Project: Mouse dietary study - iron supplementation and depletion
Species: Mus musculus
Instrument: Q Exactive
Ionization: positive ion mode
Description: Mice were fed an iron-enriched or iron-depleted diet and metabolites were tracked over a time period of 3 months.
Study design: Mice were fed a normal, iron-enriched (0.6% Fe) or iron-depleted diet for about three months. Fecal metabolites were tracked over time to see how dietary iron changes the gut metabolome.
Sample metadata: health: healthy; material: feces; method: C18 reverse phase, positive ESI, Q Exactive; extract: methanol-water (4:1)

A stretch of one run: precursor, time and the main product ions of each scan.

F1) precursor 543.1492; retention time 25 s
543.1533 = 100
381.1017 = 25
363.0898 = 42
275.0751 = 7
273.0617 = 3
203.0524 = 9
201.0375 = 4
195.1137 = 2
118.0865 = 2
110.0716 = 2

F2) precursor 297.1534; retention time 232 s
297.1535 = 100
250.9391 = 16
237.1211 = 68
232.9282 = 24
214.9173 = 3
204.9337 = 6
194.1154 = 45
86.0972 = 5
84.9603 = 3
83.0223 = 5

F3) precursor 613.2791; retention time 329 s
516.2997 = 7
498.2880 = 18
480.2780 = 29
462.2678 = 100
337.2532 = 37
319.2416 = 17
227.1436 = 7
209.1333 = 6
208.0632 = 7
126.0222 = 18

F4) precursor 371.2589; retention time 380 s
371.2558 = 82
353.2481 = 100
335.2369 = 22
211.1481 = 16
197.1330 = 12
159.1168 = 18
157.1014 = 15
105.0703 = 10
95.0862 = 16
81.0705 = 12

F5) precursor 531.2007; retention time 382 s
531.2008 = 82
411.2510 = 40
142.9388 = 100

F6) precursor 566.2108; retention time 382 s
543.1946 = 64
525.1840 = 64
463.2376 = 7
445.2268 = 100
427.2159 = 69
409.2055 = 13

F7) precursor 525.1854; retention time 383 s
525.1837 = 37
468.2379 = 3
463.2391 = 6
445.2266 = 100
427.2161 = 70
409.2046 = 14
407.1909 = 5

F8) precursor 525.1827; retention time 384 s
525.1847 = 52
463.2325 = 5
445.2271 = 100
427.2157 = 76
409.2049 = 19
391.1958 = 5
185.0383 = 3
137.1780 = 4
121.0259 = 3

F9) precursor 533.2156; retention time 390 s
533.2161 = 21
413.2664 = 12
142.9387 = 100

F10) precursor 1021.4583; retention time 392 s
551.2251 = 3
533.2162 = 100
515.2052 = 3
413.2661 = 21
374.2790 = 4
373.2742 = 8
356.2654 = 4
355.2634 = 10
142.9388 = 98

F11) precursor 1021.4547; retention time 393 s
533.2162 = 97
515.2026 = 4
413.2665 = 21
373.2743 = 6
355.2642 = 5
142.9388 = 100

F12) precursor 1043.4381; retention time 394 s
846.3840 = 6
653.1716 = 6
587.2742 = 5
565.9601 = 6
457.3284 = 25
413.2662 = 16
284.8707 = 6
262.8885 = 70
164.9207 = 100
142.9388 = 42

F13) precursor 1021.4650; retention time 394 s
551.2223 = 4
533.2162 = 98
476.9351 = 3
413.2662 = 20
324.0654 = 3
142.9388 = 100

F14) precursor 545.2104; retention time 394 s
545.2156 = 19
527.2011 = 100
509.1858 = 17
447.2413 = 43
429.2293 = 31
411.2208 = 49
405.2288 = 10
393.2096 = 24
262.7434 = 9
258.9216 = 9

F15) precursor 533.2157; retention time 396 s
533.2158 = 27
413.2665 = 13
142.9388 = 100

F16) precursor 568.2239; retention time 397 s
545.2098 = 31
527.1998 = 100
509.1885 = 22
491.1755 = 10
488.3048 = 10
465.2513 = 8
447.2419 = 49
429.2316 = 57
411.2213 = 90
393.2097 = 30

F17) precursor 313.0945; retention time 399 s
313.0952 = 100
267.1746 = 8
266.9125 = 5
248.9014 = 14
192.9116 = 6
174.9003 = 6
171.1167 = 7
159.1174 = 5
119.0853 = 4
85.9962 = 4

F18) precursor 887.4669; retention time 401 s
887.4647 = 100
653.3653 = 11
531.6948 = 6
449.2731 = 12
325.3976 = 5
169.0906 = 5
169.0759 = 5

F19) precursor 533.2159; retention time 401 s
533.2177 = 28
413.2663 = 8
142.9388 = 100

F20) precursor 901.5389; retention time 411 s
873.5432 = 7
855.5307 = 36
488.2699 = 3
465.2528 = 100
447.2420 = 79
429.2315 = 31
411.2210 = 18
183.1499 = 5
86.0973 = 4

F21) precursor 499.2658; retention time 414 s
453.2591 = 100
431.2772 = 42
417.2372 = 3
90.9773 = 38

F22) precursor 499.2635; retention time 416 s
453.2591 = 100
431.2770 = 39
90.9772 = 33

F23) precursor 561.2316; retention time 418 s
533.2407 = 6
515.2297 = 100
487.2350 = 24
469.2224 = 12
431.2766 = 9
378.1529 = 12
243.0886 = 6

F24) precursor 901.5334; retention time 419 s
855.5300 = 28
465.2529 = 100
447.2423 = 51
429.2304 = 17
411.2222 = 4

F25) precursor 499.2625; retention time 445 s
453.2592 = 100
431.2764 = 22
226.9520 = 8
158.9645 = 8
90.9772 = 23

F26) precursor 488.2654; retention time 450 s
488.2649 = 4
483.2635 = 16
465.2528 = 100
447.2417 = 22
429.2314 = 22
411.2213 = 15

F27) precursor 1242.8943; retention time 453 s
427.3257 = 8
426.3213 = 12
420.8272 = 4
391.2891 = 6
374.2774 = 56
373.2744 = 100
356.2673 = 31
355.2633 = 74
337.2533 = 8
159.1168 = 4

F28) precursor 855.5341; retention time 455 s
855.5303 = 42
483.2618 = 4
465.2530 = 100
447.2428 = 88
429.2306 = 17
411.2214 = 11
393.2133 = 3

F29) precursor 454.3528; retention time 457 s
454.3590 = 100
436.2526 = 36
413.2668 = 100
412.4287 = 28
376.6623 = 29
355.2653 = 32
220.2420 = 25

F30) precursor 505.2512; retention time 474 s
505.2492 = 23
478.2915 = 3
437.2640 = 100
90.9776 = 15

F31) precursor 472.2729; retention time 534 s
472.2737 = 4
467.2682 = 15
449.2578 = 100
431.2469 = 65
413.2367 = 51
395.2243 = 7

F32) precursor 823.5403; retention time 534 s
823.5403 = 55
627.3944 = 4
472.2759 = 5
467.2687 = 15
449.2578 = 100
431.2478 = 74
413.2365 = 52
395.2233 = 7

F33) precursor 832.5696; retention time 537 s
440.2773 = 34
439.2707 = 3
438.2675 = 4
422.2673 = 24
379.2252 = 5
299.2582 = 100
268.2640 = 6
155.0103 = 5

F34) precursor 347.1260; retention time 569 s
347.1263 = 100
311.3149 = 5
83.0866 = 5

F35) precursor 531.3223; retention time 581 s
531.3220 = 100
513.3491 = 1
487.2973 = 9
455.2709 = 10
430.2748 = 13
259.0726 = 2
252.2218 = 1
225.0845 = 1
215.0465 = 1
207.0743 = 1

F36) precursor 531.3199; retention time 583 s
531.3192 = 100
513.3489 = 3
487.2965 = 12
455.2705 = 12
430.2769 = 15
216.9215 = 2

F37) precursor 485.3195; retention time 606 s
485.3229 = 76
321.2768 = 100
187.0368 = 73

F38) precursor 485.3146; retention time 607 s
485.3192 = 65
321.2768 = 100
187.0368 = 75

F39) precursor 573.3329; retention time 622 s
573.3333 = 100
529.3067 = 5
301.0832 = 10
267.0956 = 5
257.0570 = 2
242.0458 = 4
196.0586 = 2
164.0086 = 18
158.0249 = 4
120.9665 = 12

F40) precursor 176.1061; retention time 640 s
176.1060 = 41
153.0898 = 4
136.0745 = 3
135.0793 = 100
134.0715 = 45
108.0687 = 4
95.0610 = 4
94.0532 = 15
93.0453 = 4
82.0533 = 7

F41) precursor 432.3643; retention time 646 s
414.3496 = 100
205.1225 = 4
191.1068 = 20
165.0912 = 18
164.0834 = 11
152.0835 = 5
151.0755 = 54
150.0677 = 15

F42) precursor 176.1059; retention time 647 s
176.1059 = 42
153.0898 = 4
135.0793 = 100
134.0715 = 45
108.0687 = 5
95.0609 = 4
94.0531 = 15
93.0453 = 4
82.0532 = 7

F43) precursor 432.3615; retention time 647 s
432.3614 = 93
414.3495 = 65
205.1227 = 5
191.1068 = 34
177.0912 = 4
165.0912 = 9
164.0834 = 9
152.0835 = 10
151.0755 = 100
150.0677 = 27

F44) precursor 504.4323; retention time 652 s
446.3745 = 4
428.3654 = 100
205.1229 = 6
165.0913 = 31
164.0835 = 16

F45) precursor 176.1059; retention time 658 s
176.1059 = 42
153.0898 = 4
135.0792 = 100
134.0715 = 45
108.0686 = 5
95.0609 = 4
94.0531 = 14
93.0453 = 4
82.0532 = 7

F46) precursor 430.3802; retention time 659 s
430.3807 = 92
205.1223 = 11
166.0945 = 17
165.0912 = 100
164.1154 = 3
164.0834 = 37
163.1120 = 5
136.0888 = 5

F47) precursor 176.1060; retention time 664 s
176.1058 = 42
153.0896 = 4
135.0792 = 100
134.0714 = 45
108.0686 = 5
95.0609 = 4
94.0531 = 15
93.0453 = 4
82.0532 = 8

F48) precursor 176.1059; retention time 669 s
176.1058 = 42
153.0898 = 4
135.0792 = 100
134.0715 = 42
108.0686 = 4
95.0609 = 4
94.0531 = 15
93.0453 = 4
82.0532 = 6

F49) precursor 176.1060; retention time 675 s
176.1058 = 41
153.0897 = 4
135.0792 = 100
134.0715 = 46
108.0686 = 5
95.0609 = 4
94.0531 = 16
93.0453 = 4
82.0532 = 7

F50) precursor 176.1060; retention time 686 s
176.1058 = 41
153.0897 = 4
135.0792 = 100
134.0715 = 44
108.0687 = 4
95.0609 = 3
94.0531 = 14
93.0453 = 4
82.0532 = 6

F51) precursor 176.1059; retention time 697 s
176.1059 = 40
153.0898 = 4
135.0793 = 100
134.0715 = 44
108.0687 = 5
95.0609 = 3
94.0531 = 16
93.0453 = 4
82.0532 = 6

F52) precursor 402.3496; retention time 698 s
402.3495 = 100
191.1069 = 4
177.0913 = 62
163.0757 = 7
150.0678 = 11
149.0599 = 3
138.0678 = 28
137.0600 = 42
136.0522 = 17
83.0861 = 3

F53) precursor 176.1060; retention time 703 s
176.1059 = 41
153.0898 = 4
135.0793 = 100
134.0715 = 44
108.0687 = 4
95.0609 = 3
94.0532 = 15
93.0453 = 4
82.0533 = 6

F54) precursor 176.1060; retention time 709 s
176.1059 = 40
153.0899 = 4
135.0793 = 100
134.0715 = 44
108.0687 = 4
95.0610 = 4
94.0532 = 15
93.0453 = 4
82.0533 = 6

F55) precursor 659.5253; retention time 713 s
659.5251 = 100
559.4335 = 4
519.4066 = 7
487.4155 = 7
447.3824 = 12
235.1309 = 13
195.0994 = 3
160.9216 = 2
81.0707 = 2

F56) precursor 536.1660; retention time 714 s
415.0370 = 12
359.0287 = 8
344.9767 = 16
299.0620 = 100
283.0307 = 7
281.0510 = 11
239.0952 = 8
167.0556 = 29
149.0451 = 14
91.0580 = 10

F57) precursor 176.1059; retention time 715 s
176.1059 = 41
153.0898 = 4
135.0793 = 100
134.0715 = 45
108.0687 = 4
95.0610 = 3
94.0532 = 15
93.0453 = 4
82.0533 = 6

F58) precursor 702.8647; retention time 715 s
430.9142 = 5
362.9271 = 20
294.9385 = 6
226.9518 = 100
158.9643 = 55
90.9773 = 43

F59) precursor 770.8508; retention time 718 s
430.9145 = 9
362.9266 = 20
294.9392 = 5
226.9518 = 100
158.9643 = 47
90.9773 = 32

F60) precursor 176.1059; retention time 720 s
176.1058 = 39
153.0898 = 4
135.0793 = 100
134.0715 = 46
108.0687 = 5
95.0609 = 3
94.0531 = 17
93.0453 = 4
82.0532 = 5

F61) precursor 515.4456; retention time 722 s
515.4447 = 100
353.3296 = 3
298.8954 = 2
246.3015 = 2
243.9437 = 3
226.9514 = 13
175.9551 = 3
158.9641 = 12
107.9674 = 8
90.9772 = 17

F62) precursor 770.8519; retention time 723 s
430.9146 = 8
362.9261 = 21
294.9384 = 5
226.9517 = 100
158.9643 = 51
90.9773 = 32

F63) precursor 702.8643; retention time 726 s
522.5266 = 3
430.9142 = 5
362.9267 = 20
294.9395 = 6
226.9517 = 100
158.9643 = 53
90.9773 = 38

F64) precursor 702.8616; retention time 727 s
522.5244 = 4
430.9139 = 5
362.9268 = 18
294.9387 = 5
226.9517 = 100
158.9642 = 57
90.9773 = 42

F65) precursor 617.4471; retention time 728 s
617.4481 = 100
324.2039 = 46
281.1483 = 3
267.1335 = 42
253.1180 = 3
213.0874 = 3
131.0083 = 5
116.9929 = 8
103.9851 = 8
77.9696 = 10

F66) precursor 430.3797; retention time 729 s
430.3806 = 91
205.1225 = 13
177.0911 = 4
166.0945 = 10
165.0912 = 100
164.0835 = 43
163.1120 = 4
137.0963 = 3
136.0886 = 5

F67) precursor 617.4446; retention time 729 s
617.4484 = 100
324.2041 = 42
281.1487 = 3
267.1333 = 43
253.1168 = 4
174.0631 = 3
131.0081 = 6
116.9928 = 10
103.9850 = 9
77.9696 = 9

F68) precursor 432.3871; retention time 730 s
432.3876 = 100
207.1288 = 4
206.1261 = 7
205.1227 = 4
167.0969 = 20
166.0948 = 55
165.0909 = 60
164.0835 = 20
137.0924 = 2
136.0886 = 3

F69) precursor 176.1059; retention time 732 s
176.1059 = 38
153.0898 = 4
135.0793 = 100
134.0715 = 49
108.0687 = 5
95.0610 = 3
94.0531 = 18
93.0453 = 5
82.0532 = 6

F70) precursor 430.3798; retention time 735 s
430.3807 = 100
205.1226 = 13
166.0946 = 8
165.0912 = 95
164.0835 = 41
163.1120 = 3
136.0886 = 4
90.9773 = 3

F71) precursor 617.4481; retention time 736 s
617.4484 = 100
324.2040 = 39
281.1489 = 3
267.1333 = 43
253.1181 = 3
227.1013 = 2
131.0081 = 7
116.9926 = 8
103.9849 = 6
77.9694 = 8

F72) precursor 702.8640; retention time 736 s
430.9128 = 5
362.9265 = 18
294.9393 = 6
226.9518 = 100
158.9643 = 54
90.9773 = 38

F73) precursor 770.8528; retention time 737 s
430.9139 = 10
362.9266 = 21
294.9394 = 5
226.9518 = 100
158.9643 = 49
90.9773 = 37

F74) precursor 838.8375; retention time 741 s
430.9145 = 18
362.9267 = 22
294.9394 = 7
226.9519 = 100
158.9644 = 47
90.9773 = 29

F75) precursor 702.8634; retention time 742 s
430.9139 = 6
362.9269 = 20
294.9390 = 6
226.9518 = 100
158.9643 = 53
90.9773 = 38

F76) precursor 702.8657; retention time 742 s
430.9145 = 4
362.9269 = 19
294.9396 = 7
226.9518 = 100
158.9644 = 51
90.9773 = 42

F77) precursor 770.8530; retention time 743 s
430.9143 = 11
362.9266 = 24
294.9385 = 5
226.9518 = 100
158.9644 = 50
90.9773 = 33

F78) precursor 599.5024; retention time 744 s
599.5022 = 100
457.3657 = 11
333.1666 = 1
226.9529 = 3
209.1152 = 14
158.9651 = 2
90.9774 = 3
81.0706 = 1
80.9995 = 1

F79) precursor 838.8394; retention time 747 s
430.9147 = 21
362.9267 = 28
294.9389 = 5
226.9518 = 100
158.9644 = 48
90.9773 = 29

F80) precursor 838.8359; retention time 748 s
430.9146 = 20
362.9270 = 25
294.9400 = 6
226.9518 = 100
158.9644 = 46
90.9773 = 27

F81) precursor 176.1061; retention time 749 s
176.1059 = 41
153.0898 = 4
135.0793 = 100
134.0715 = 46
108.0687 = 5
95.0610 = 3
94.0532 = 16
93.0453 = 4
82.0532 = 6

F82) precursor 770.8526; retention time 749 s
430.9157 = 10
362.9265 = 19
294.9391 = 5
226.9518 = 100
158.9643 = 51
90.9773 = 34

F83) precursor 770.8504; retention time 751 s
430.9137 = 10
362.9267 = 23
294.9392 = 5
226.9519 = 100
158.9644 = 53
90.9773 = 39

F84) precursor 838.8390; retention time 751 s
430.9149 = 16
362.9267 = 25
294.9393 = 5
226.9518 = 100
158.9643 = 46
90.9773 = 28

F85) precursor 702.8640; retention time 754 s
430.9148 = 5
362.9272 = 19
294.9386 = 7
226.9518 = 100
158.9644 = 53
90.9773 = 38

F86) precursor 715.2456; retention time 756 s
300.8958 = 8
232.9083 = 50
164.9208 = 100
142.9389 = 14

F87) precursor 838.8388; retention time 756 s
430.9143 = 19
362.9270 = 24
294.9403 = 6
226.9519 = 100
165.0913 = 4
158.9644 = 48
90.9773 = 34

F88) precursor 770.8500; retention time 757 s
430.9136 = 12
362.9268 = 21
294.9391 = 5
226.9518 = 100
158.9643 = 50
90.9773 = 36

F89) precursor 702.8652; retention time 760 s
430.9160 = 5
362.9267 = 22
294.9388 = 5
226.9519 = 100
158.9644 = 55
90.9773 = 35

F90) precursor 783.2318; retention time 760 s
647.2573 = 3
300.8960 = 11
232.9082 = 68
226.9527 = 3
164.9208 = 100
158.9645 = 5
142.9388 = 15
90.9773 = 8

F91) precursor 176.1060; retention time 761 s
176.1059 = 43
153.0898 = 4
135.0794 = 100
134.0716 = 42
108.0687 = 4
94.0532 = 13
93.0454 = 4
82.0532 = 5

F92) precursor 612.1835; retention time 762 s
357.0685 = 100
356.0710 = 38
355.0705 = 56
301.0600 = 31
299.0623 = 33
287.0075 = 37
285.0096 = 47
239.0951 = 45
167.0558 = 25
91.0581 = 66

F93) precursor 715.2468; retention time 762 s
300.8953 = 8
232.9082 = 50
164.9208 = 100
142.9389 = 15

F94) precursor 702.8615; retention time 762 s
430.9156 = 6
362.9269 = 20
294.9390 = 6
226.9518 = 100
158.9644 = 52
90.9773 = 37

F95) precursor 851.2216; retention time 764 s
647.2544 = 7
368.8828 = 13
300.8959 = 35
232.9082 = 80
226.9521 = 6
164.9208 = 100
158.9642 = 7
142.9390 = 11
90.9772 = 8

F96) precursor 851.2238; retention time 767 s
647.2588 = 8
368.8834 = 12
300.8955 = 30
232.9082 = 74
226.9514 = 5
164.9208 = 100
158.9644 = 6
142.9388 = 12
90.9773 = 9

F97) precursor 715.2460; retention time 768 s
300.8959 = 7
232.9082 = 51
164.9208 = 100
142.9388 = 16

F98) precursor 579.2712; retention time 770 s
164.9208 = 100
142.9388 = 19

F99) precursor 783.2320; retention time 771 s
647.2590 = 3
300.8959 = 11
232.9082 = 61
226.9516 = 4
164.9208 = 100
158.9643 = 5
142.9389 = 16
90.9773 = 7

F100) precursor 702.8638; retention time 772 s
430.9146 = 5
362.9264 = 20
294.9401 = 6
226.9517 = 100
158.9643 = 53
90.9773 = 41

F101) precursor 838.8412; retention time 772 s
430.9143 = 17
362.9269 = 23
294.9395 = 5
226.9517 = 100
158.9643 = 47
90.9773 = 26

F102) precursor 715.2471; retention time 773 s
300.8954 = 7
232.9082 = 54
164.9208 = 100
142.9389 = 15

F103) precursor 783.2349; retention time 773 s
300.8957 = 13
232.9082 = 58
226.9520 = 5
164.9208 = 100
158.9643 = 5
142.9388 = 14
90.9773 = 8

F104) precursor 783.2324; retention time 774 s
300.8958 = 13
232.9082 = 62
226.9521 = 4
164.9208 = 100
158.9644 = 6
142.9389 = 13
90.9773 = 9

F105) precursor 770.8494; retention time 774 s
430.9140 = 12
362.9265 = 24
294.9382 = 6
226.9518 = 100
158.9644 = 44
90.9773 = 38

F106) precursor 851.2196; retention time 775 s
647.2565 = 8
368.8828 = 12
300.8956 = 28
232.9083 = 73
226.9520 = 7
164.9208 = 100
158.9645 = 7
142.9388 = 11
90.9774 = 9

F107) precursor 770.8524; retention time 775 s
430.9146 = 9
362.9264 = 21
294.9392 = 4
226.9518 = 100
158.9643 = 50
90.9773 = 34

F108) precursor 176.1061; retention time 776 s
176.1059 = 38
153.0899 = 4
135.0794 = 100
134.0716 = 47
108.0687 = 5
95.0610 = 4
94.0532 = 18
93.0453 = 5
82.0533 = 6

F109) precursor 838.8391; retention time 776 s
430.9144 = 18
362.9267 = 20
294.9386 = 5
226.9518 = 100
158.9643 = 44
90.9773 = 26

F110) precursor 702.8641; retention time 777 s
430.9129 = 4
362.9271 = 21
294.9398 = 6
226.9518 = 100
158.9644 = 54
90.9773 = 40

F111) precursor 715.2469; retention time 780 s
300.8956 = 8
232.9083 = 50
164.9208 = 100
142.9389 = 15

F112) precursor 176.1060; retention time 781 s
176.1059 = 43
153.0899 = 4
135.0794 = 100
134.0716 = 43
108.0687 = 4
95.0610 = 3
94.0532 = 14
93.0454 = 4
82.0533 = 5

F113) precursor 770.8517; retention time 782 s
430.9148 = 10
362.9266 = 20
294.9399 = 5
226.9518 = 100
158.9643 = 55
90.9773 = 36

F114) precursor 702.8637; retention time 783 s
430.9153 = 5
362.9267 = 19
294.9388 = 6
226.9518 = 100
158.9643 = 54
90.9773 = 43

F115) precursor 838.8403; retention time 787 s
430.9143 = 17
362.9269 = 24
294.9388 = 5
226.9518 = 100
158.9644 = 51
90.9773 = 31

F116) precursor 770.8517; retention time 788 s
430.9135 = 10
362.9269 = 21
294.9390 = 5
226.9518 = 100
158.9643 = 49
90.9773 = 36

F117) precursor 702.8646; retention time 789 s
430.9145 = 5
362.9269 = 19
294.9388 = 5
226.9519 = 100
158.9644 = 55
90.9773 = 39

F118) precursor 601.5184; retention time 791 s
601.5184 = 100
560.5021 = 62
481.3491 = 2
459.3809 = 13
